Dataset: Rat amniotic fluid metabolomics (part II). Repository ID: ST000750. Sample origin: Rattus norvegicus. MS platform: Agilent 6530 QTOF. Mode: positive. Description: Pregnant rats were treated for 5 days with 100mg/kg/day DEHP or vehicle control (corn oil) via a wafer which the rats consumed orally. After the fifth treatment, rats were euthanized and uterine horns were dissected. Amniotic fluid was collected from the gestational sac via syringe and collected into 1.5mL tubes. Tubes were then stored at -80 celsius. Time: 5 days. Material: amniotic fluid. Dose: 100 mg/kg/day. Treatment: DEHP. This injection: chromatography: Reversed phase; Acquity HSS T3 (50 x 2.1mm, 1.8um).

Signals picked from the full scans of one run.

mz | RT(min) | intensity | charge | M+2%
470.309 | 22.45 | 2.9e3 | - | -
196.575 | 22.45 | 2.4e3 | - | -
381.261 | 22.45 | 2.3e3 | - | -
427.278 | 22.45 | 2.2e3 | - | -
336.254 | 22.45 | 2.2e3 | - | -
535.337 | 22.45 | 2.0e3 | - | -
397.123 | 22.45 | 2.0e3 | - | -
487.343 | 22.45 | 1.9e3 | - | -
503.318 | 22.45 | 1.9e3 | - | -
238.627 | 22.46 | 8.9e3 | - | -
552.309 | 22.46 | 5.7e3 | 1 | -
582.544 | 22.46 | 4.4e3 | 1 | -
460.281 | 22.46 | 3.7e3 | 1 | -
330.245 | 22.46 | 3.3e3 | - | -
359.251 | 22.46 | 3.2e3 | - | -
239.138 | 22.46 | 2.9e3 | - | -
314.648 | 22.46 | 2.7e3 | - | -
209.118 | 22.47 | 8.3e3 | 2 | -
532.340 | 22.47 | 7.0e3 | - | -
197.119 | 22.47 | 5.3e3 | - | -
533.354 | 22.47 | 2.7e3 | - | -
319.234 | 22.47 | 2.7e3 | - | -
337.263 | 22.48 | 9.1e3 | - | -
274.655 | 22.48 | 7.8e3 | - | -
355.277 | 22.48 | 7.0e3 | - | -
510.356 | 22.48 | 6.8e3 | - | -
399.304 | 22.48 | 5.3e3 | - | -
279.240 | 22.48 | 5.0e3 | - | -
608.561 | 22.48 | 4.3e3 | 1 | -
168.121 | 22.48 | 4.1e3 | - | -
494.567 | 22.48 | 3.6e3 | 1 | -
171.096 | 22.48 | 3.6e3 | - | -
325.231 | 22.48 | 2.6e3 | - | -
453.293 | 22.48 | 2.0e3 | - | -
275.161 | 22.48 | 2.0e3 | - | -
341.185 | 22.49 | 8.1e3 | - | -
303.236 | 22.49 | 6.5e3 | - | -
679.420 | 22.49 | 3.7e3 | - | -
283.263 | 22.50 | 5.8e3 | 1 | -
181.622 | 22.50 | 3.4e3 | - | -
